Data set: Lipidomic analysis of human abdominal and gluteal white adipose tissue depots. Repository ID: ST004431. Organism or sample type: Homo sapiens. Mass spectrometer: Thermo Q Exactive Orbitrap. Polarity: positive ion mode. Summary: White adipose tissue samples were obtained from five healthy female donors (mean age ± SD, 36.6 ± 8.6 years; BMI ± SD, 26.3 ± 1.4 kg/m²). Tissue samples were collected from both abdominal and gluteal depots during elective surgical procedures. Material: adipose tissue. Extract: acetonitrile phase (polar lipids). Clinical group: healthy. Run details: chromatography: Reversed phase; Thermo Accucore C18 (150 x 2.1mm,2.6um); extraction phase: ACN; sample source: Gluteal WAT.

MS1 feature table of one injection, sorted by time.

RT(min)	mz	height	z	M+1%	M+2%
7.48	582.3734	2.3e5	-	-	-
7.48	436.8717	2.0e5	-	-	-
7.48	583.3790	1.8e5	1	26	-
7.48	426.3227	1.6e5	2	58	-
7.48	851.6378	1.4e5	1	52	-
7.48	376.3795	9.6e4	-	-	-
7.48	915.6702	9.5e4	-	-	-
7.48	775.5707	8.5e4	-	-	-
7.48	473.3614	8.4e4	-	-	-
7.48	859.6081	7.0e4	-	-	-
7.48	261.0932	5.6e4	-	-	-
7.48	558.4030	4.6e4	-	-	-
7.48	289.1801	4.5e4	-	-	-
7.52	359.3530	9.4e4	-	-	-
7.52	496.5104	6.7e4	-	-	-
7.52	589.8391	5.4e4	-	-	-
7.52	501.4660	5.0e4	-	-	-
7.52	505.3528	4.9e4	-	-	-
7.52	381.3356	4.5e4	-	-	-
7.52	374.8401	4.3e4	-	-	-
7.57	630.8061	4.9e4	-	-	-
7.61	485.3400	2.2e5	-	-	-
7.61	915.7060	1.7e5	-	-	-
7.61	556.3655	1.2e5	-	-	-
7.61	444.4061	9.3e4	-	-	-
7.61	828.5567	7.1e4	-	-	-
7.61	299.2223	5.0e4	-	-	-
7.61	760.8238	4.7e4	-	-	-
7.61	708.8223	4.5e4	-	-	-
7.61	470.8533	3.9e4	-	-	-
7.65	431.3532	4.2e5	-	-	-
7.65	449.3592	2.1e5	-	-	-
7.65	427.3794	1.5e5	-	-	-
7.65	752.5248	1.0e5	-	-	-
7.65	472.4379	9.4e4	-	-	-
7.65	423.3280	6.5e4	-	-	-
7.65	442.1262	4.1e4	-	-	-
7.70	778.5401	2.5e5	1	48	-
7.70	770.8528	5.0e4	-	-	-
7.70	401.2187	4.7e4	-	-	-
7.70	358.1515	4.1e4	-	-	-
7.74	661.5297	4.3e5	1	38	-
7.74	506.4221	2.6e5	1	42	-
7.74	425.3639	2.5e5	1	23	-
7.74	368.8835	2.2e5	-	-	-
7.74	470.4216	1.2e5	-	-	-
7.74	372.1368	1.0e5	-	-	-
7.74	702.8650	9.6e4	-	-	-
7.74	307.1909	9.4e4	-	-	-
7.74	446.8890	7.3e4	-	-	-
7.74	561.3203	7.1e4	-	-	-
7.74	374.0639	6.7e4	-	-	-
7.74	651.3370	5.1e4	-	-	-
7.74	642.4724	4.8e4	-	-	-
7.74	520.3345	4.8e4	-	-	-
7.74	390.3230	4.4e4	-	-	-
7.74	259.9163	4.2e4	-	-	-
7.74	645.4704	3.8e4	-	-	-
7.74	777.8145	3.8e4	-	-	-
7.79	414.4318	2.4e5	1	27	-
7.79	556.8614	1.6e5	-	-	-
7.79	801.5856	6.0e4	-	-	-
7.79	342.8694	5.6e4	-	-	-
7.79	463.3205	5.3e4	-	-	-
7.79	495.8350	4.5e4	-	-	-
7.79	270.3163	4.5e4	-	-	-
7.79	598.4448	4.4e4	-	-	-
7.83	461.3640	4.4e5	-	-	-
7.83	499.3207	1.3e5	1	35	-
7.83	419.3528	1.2e5	-	-	-
7.83	638.4730	3.9e4	-	-	-
7.88	790.5609	1.7e5	1	72	-
7.88	339.2899	9.5e4	-	-	-
7.88	352.3582	7.4e4	-	-	-
7.88	337.2745	5.8e4	-	-	-
7.88	480.8418	4.0e4	-	-	-
7.92	804.5557	3.9e5	1	50	-
7.92	687.5453	1.4e5	1	47	-
7.92	719.5716	8.5e4	-	-	-
7.92	284.9109	5.2e4	-	-	-
7.97	634.8776	1.5e5	-	-	-
7.97	372.0668	6.9e4	-	-	-
7.97	558.8585	4.8e4	-	-	-
7.97	360.8515	3.7e4	-	-	-
8.01	351.1001	1.5e5	-	-	-
8.01	433.3658	7.6e4	-	-	-
8.06	808.5143	2.1e5	-	-	-
8.06	512.3862	7.4e4	-	-	-
8.06	292.8642	5.3e4	-	-	-
8.06	516.3913	5.0e4	-	-	-
8.06	341.2330	4.8e4	-	-	-
8.10	854.5710	2.0e5	1	52	-
8.10	545.3829	1.3e5	-	-	-
8.10	612.5574	7.7e4	-	-	-
8.10	666.4532	6.5e4	-	-	-
8.10	385.2352	4.0e4	-	-	-
8.10	567.3656	4.0e4	-	-	-
8.15	903.4994	2.5e5	1	63	-
8.15	997.5020	1.5e5	-	-	-
8.15	445.3684	1.2e5	-	-	-
